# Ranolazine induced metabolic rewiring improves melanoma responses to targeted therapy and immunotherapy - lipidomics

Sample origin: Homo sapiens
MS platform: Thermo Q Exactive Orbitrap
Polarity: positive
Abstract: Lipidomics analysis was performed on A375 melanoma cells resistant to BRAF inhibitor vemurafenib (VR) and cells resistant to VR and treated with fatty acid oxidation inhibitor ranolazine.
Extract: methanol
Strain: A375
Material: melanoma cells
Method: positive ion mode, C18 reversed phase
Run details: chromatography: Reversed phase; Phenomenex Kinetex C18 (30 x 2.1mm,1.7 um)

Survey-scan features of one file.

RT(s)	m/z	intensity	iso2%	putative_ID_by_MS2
138	492.405	5.0e5	-
138	261.149	4.0e5	-
138	385.274	4.0e5	-
140	371.316	4.5e6	3
140	259.191	4.9e5	-
141	1153.721	6.4e5	-
141	393.298	5.9e5	-
142	655.432	6.3e7	10
142	614.406	2.1e7	9
142	684.484	2.8e6	-
142	597.379	2.2e6	-
142	619.361	8.6e5	12
142	670.469	5.7e5	-
142	628.423	4.9e5	-
142	635.335	4.5e5	-
143	491.337	5.1e5	-
143	714.495	4.9e5	-
145	338.342	6.4e6	3
145	409.329	1.7e6	-
145	734.497	5.3e5	-	PS 32:1, C38H72NO10P [M+H]+
146	575.504	1.3e6	-
146	760.513	1.1e6	-	PS 34:2, C40H74NO10P [M+H]+
146	599.504	1.0e6	-
146	549.488	9.9e5	-
146	876.560	7.6e5	-
146	852.560	5.9e5	-	PI 34:2, C43H79O13P [M+NH4]+
146	835.533	4.9e5	-	C43H79O13P [M+H]+
147	625.520	3.7e6	-	C41H70O5 [M+H-H2O]+
147	902.576	3.7e6	-	PI 38:5, C47H81O13P [M+NH4]+
147	885.549	1.4e6	-	C47H81O13P [M+H]+
147	601.520	9.7e5	-
147	878.575	6.6e5	-
147	907.531	5.8e5	-
149	810.528	7.1e5	-	PS 38:5, C44H76NO10P [M+H]+
149	786.528	6.7e5	-	PS 36:3, C42H76NO10P [M+H]+
149	748.513	4.7e5	-	PS 33:1, C39H74NO10P [M+H]+
150	736.512	5.1e5	-
150	774.529	5.1e5	-	PS 35:2, C41H76NO10P [M+H]+
150	613.519	4.5e5	-
150	563.504	4.4e5	-
